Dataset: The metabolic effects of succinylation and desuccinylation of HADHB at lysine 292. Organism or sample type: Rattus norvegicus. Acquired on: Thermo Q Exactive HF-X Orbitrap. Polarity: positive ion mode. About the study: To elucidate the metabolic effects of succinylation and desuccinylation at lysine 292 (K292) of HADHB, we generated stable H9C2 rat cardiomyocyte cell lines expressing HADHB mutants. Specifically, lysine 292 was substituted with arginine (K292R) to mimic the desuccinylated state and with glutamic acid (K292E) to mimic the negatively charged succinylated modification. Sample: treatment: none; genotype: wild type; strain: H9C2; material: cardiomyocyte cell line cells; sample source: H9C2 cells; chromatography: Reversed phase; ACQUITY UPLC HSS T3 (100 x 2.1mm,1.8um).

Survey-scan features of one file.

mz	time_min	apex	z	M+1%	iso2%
103.055	1.78	2.7e8	1	8	-
95.049	1.78	5.7e7	1	8	-
131.049	1.78	5.3e7	1	11	-
107.049	1.78	4.8e7	1	11	-
188.068	1.78	3.7e7	1	12	-
149.060	1.78	3.5e7	1	8	-
144.081	1.78	1.5e7	-	-	-
93.070	1.78	1.3e7	-	-	-
210.050	1.79	2.4e7	1	15	-
85.089	1.85	1.4e7	-	-	-
127.050	1.85	1.3e7	-	-	-
215.048	1.86	1.4e7	-	-	-
328.138	1.86	1.2e7	1	18	-
102.056	1.88	3.0e7	-	-	-
83.061	1.89	7.8e7	-	-	-
102.115	1.91	3.5e7	-	-	-
261.144	1.94	1.5e7	1	12	-
267.109	1.94	1.3e7	-	-	-
85.089	1.97	1.5e7	-	-	-
102.116	1.98	3.9e7	-	-	-
100.076	1.98	1.8e7	-	-	-
93.602	1.99	1.5e7	-	-	-
85.089	2.00	1.5e7	-	-	-
202.107	2.01	1.4e7	-	-	-
253.118	2.01	1.1e7	1	17	-
220.118	2.03	3.6e8	1	10	1
242.100	2.03	9.1e7	1	10	1
196.097	2.03	1.3e7	1	16	-
83.061	2.04	8.1e7	-	-	-
217.105	2.05	5.3e7	1	9	-
195.123	2.05	1.8e7	1	8	-
247.129	2.05	1.4e7	1	12	-
232.154	2.06	1.7e7	1	9	-
85.089	2.06	1.6e7	-	-	-
223.107	2.10	1.1e7	1	14	-
279.159	2.15	1.7e7	1	23	-
237.123	2.16	1.6e7	1	13	-
267.134	2.18	1.5e7	1	16	-
83.061	2.19	9.3e7	-	-	-
84.081	2.20	1.2e7	-	-	-
187.144	2.21	6.8e7	1	11	-
210.129	2.25	8.0e8	1	13	1
193.101	2.25	2.3e8	1	10	-
191.089	2.25	1.0e8	-	-	-
209.122	2.25	6.6e7	-	-	-
232.110	2.25	1.9e7	1	13	-
163.117	2.25	1.2e7	-	-	-
192.095	2.26	4.3e8	-	-	-
150.085	2.26	2.9e7	-	-	-
229.155	2.26	2.3e7	1	11	-
148.106	2.26	1.8e7	-	-	-
122.090	2.26	1.6e7	-	-	-
414.220	2.26	1.5e7	1	33	-
151.091	2.26	1.3e7	1	15	-
164.123	2.26	1.1e7	1	18	-
205.097	2.28	1.6e9	1	12	1
188.071	2.28	1.4e9	1	12	1
146.060	2.28	1.0e8	1	9	-
118.065	2.28	6.8e7	1	11	-
144.081	2.28	6.7e7	1	12	-
159.092	2.28	5.2e7	1	12	-
132.081	2.28	3.5e7	1	14	-
227.079	2.28	3.1e7	1	13	-
170.060	2.28	3.0e7	1	11	-
295.165	2.28	1.2e7	-	-	-
409.187	2.29	1.5e7	1	41	-
143.073	2.29	1.4e7	-	-	-
130.065	2.29	1.3e7	-	-	-
231.170	2.34	8.5e7	1	12	-
146.117	2.36	4.7e7	1	8	-
200.047	2.38	9.5e8	1	10	32
154.042	2.38	2.5e8	1	8	34
176.074	2.38	1.9e7	1	8	-
261.130	2.38	1.9e7	1	13	-
239.149	2.38	1.3e7	-	-	-
154.990	2.38	1.2e7	-	-	-
119.073	2.38	1.2e7	-	-	-
174.022	2.39	2.0e7	1	9	6
83.061	2.40	9.5e7	-	-	-
261.144	2.41	1.3e7	-	-	-
175.034	2.42	1.7e7	1	10	-
83.061	2.45	1.0e8	-	-	-
295.094	2.47	2.1e7	1	16	-
221.577	2.47	2.0e7	2	20	-
442.146	2.47	1.8e7	1	24	-
245.187	2.54	1.7e7	1	13	-
127.039	2.56	1.6e7	1	7	-
263.142	2.60	1.3e7	1	12	-
265.154	2.64	3.0e7	1	16	-
83.061	2.65	9.2e7	-	-	-
180.102	2.66	3.7e7	1	9	-
120.081	2.66	2.1e7	1	9	-
298.097	2.69	6.9e8	1	13	4
136.062	2.69	1.0e8	1	6	-
114.091	2.71	6.2e7	1	7	-
245.186	2.75	9.0e7	1	13	1
710.504	2.79	1.4e7	-	-	-
709.936	2.80	5.8e7	-	-	-
130.159	2.80	4.6e7	1	7	-
594.183	2.80	1.4e7	2	64	-
828.084	2.80	1.4e7	-	-	-
621.946	2.80	1.3e7	-	-	-
621.446	2.81	9.9e7	-	-	-
621.192	2.81	7.7e7	2	62	-
710.078	2.81	5.6e7	-	-	-
621.067	2.81	3.1e7	1	18	-
710.362	2.81	2.6e7	-	-	-
594.436	2.81	1.8e7	-	-	-
552.508	2.81	1.2e7	-	-	-
827.918	2.81	1.2e7	3	122	-
594.563	2.81	1.2e7	-	-	-
621.318	2.82	1.0e8	-	-	-
621.572	2.82	8.1e7	-	-	-
710.220	2.82	4.8e7	-	-	-
709.794	2.82	4.6e7	1	6	-
621.822	2.82	2.6e7	-	-	-
709.652	2.82	1.6e7	-	-	-
679.069	2.82	1.1e7	-	-	-
594.306	2.84	1.6e7	2	50	-
552.397	2.84	1.4e7	-	-	-
344.228	2.84	1.1e7	1	14	-
596.560	2.88	1.2e7	-	-	-
198.097	2.89	4.3e8	1	5	-
195.088	2.89	1.3e8	1	8	10
596.060	2.89	6.2e7	-	-	-
595.935	2.89	4.1e7	2	57	-
596.310	2.89	4.1e7	-	-	-
681.211	2.89	3.1e7	-	-	-
681.068	2.89	2.8e7	-	-	-
680.925	2.89	2.6e7	1	7	-
681.354	2.89	2.1e7	-	-	-
595.811	2.89	1.9e7	1	19	-
406.163	2.89	1.6e7	1	20	-
681.497	2.89	1.3e7	-	-	-
596.185	2.90	5.2e7	-	-	-
354.145	2.92	3.0e7	1	20	4
89.071	2.96	1.3e7	-	-	-
388.253	3.01	1.1e7	1	19	-
279.172	3.06	2.2e7	1	16	-
110.021	3.09	3.5e7	-	-	-
154.122	3.13	4.6e7	1	9	-
180.102	3.23	8.8e7	1	11	-
279.172	3.24	5.3e7	1	18	2
481.211	3.25	1.6e7	1	27	8
241.110	3.26	3.6e7	2	30	-
194.081	3.29	1.7e7	-	-	-
276.127	3.43	9.2e7	1	14	4
241.109	3.45	2.6e7	2	27	-
481.211	3.47	2.6e7	1	29	8
279.159	3.50	1.5e7	-	-	-
705.229	3.50	1.2e7	1	41	-
353.118	3.57	1.3e9	1	19	5
83.061	3.57	1.4e8	-	-	-
160.043	3.57	6.6e7	1	7	5
375.097	3.57	3.8e7	1	20	-
335.106	3.57	3.3e7	1	18	4
114.038	3.57	2.0e7	1	8	5
88.277	3.57	1.3e7	-	-	-
174.059	3.57	1.2e7	1	8	-
128.053	3.58	1.3e7	-	-	-
309.181	3.60	1.1e7	1	21	-
272.132	3.62	1.4e7	1	14	-
122.060	3.68	3.4e7	1	9	-
503.196	3.72	1.5e7	1	31	7
252.101	3.72	1.2e7	2	27	-
204.105	3.79	1.4e7	1	11	-
355.063	3.94	1.6e8	1	22	4
309.126	3.95	7.4e8	1	18	4
331.109	3.95	2.1e7	1	17	-
83.061	3.98	1.5e8	-	-	-
165.102	4.00	1.8e7	1	11	19
281.006	4.10	4.5e8	1	13	8
243.088	4.13	7.7e7	1	12	-
190.071	4.14	1.5e7	1	10	7
333.148	4.15	1.4e7	1	19	-
456.128	4.20	1.1e7	1	26	-
163.133	4.24	5.3e7	1	8	2
290.143	4.26	2.4e7	1	13	4
456.127	4.38	1.3e7	1	22	11
262.075	4.40	1.6e7	1	13	-
331.206	4.43	3.1e7	1	19	5
152.016	4.57	1.8e8	1	8	4
193.044	4.57	1.4e7	1	11	-
304.157	4.69	5.2e7	1	15	4
335.106	4.70	7.4e7	1	19	5
160.043	4.70	6.5e7	1	7	4
176.070	4.72	3.9e7	1	11	-
197.081	4.78	4.8e7	1	11	-
472.157	4.81	2.6e7	1	26	12
367.131	4.85	6.6e7	1	20	5
216.196	4.93	1.4e7	1	12	-
558.249	4.94	1.3e7	1	33	17
246.243	4.95	1.9e7	1	16	-
83.061	4.98	1.6e8	-	-	-
144.138	5.14	1.2e7	-	-	-
244.190	5.18	1.1e8	1	14	2
226.180	5.18	1.0e8	1	16	1
266.172	5.18	1.7e7	1	15	-
198.186	5.18	1.5e7	1	11	-
195.138	5.25	1.5e7	1	14	-
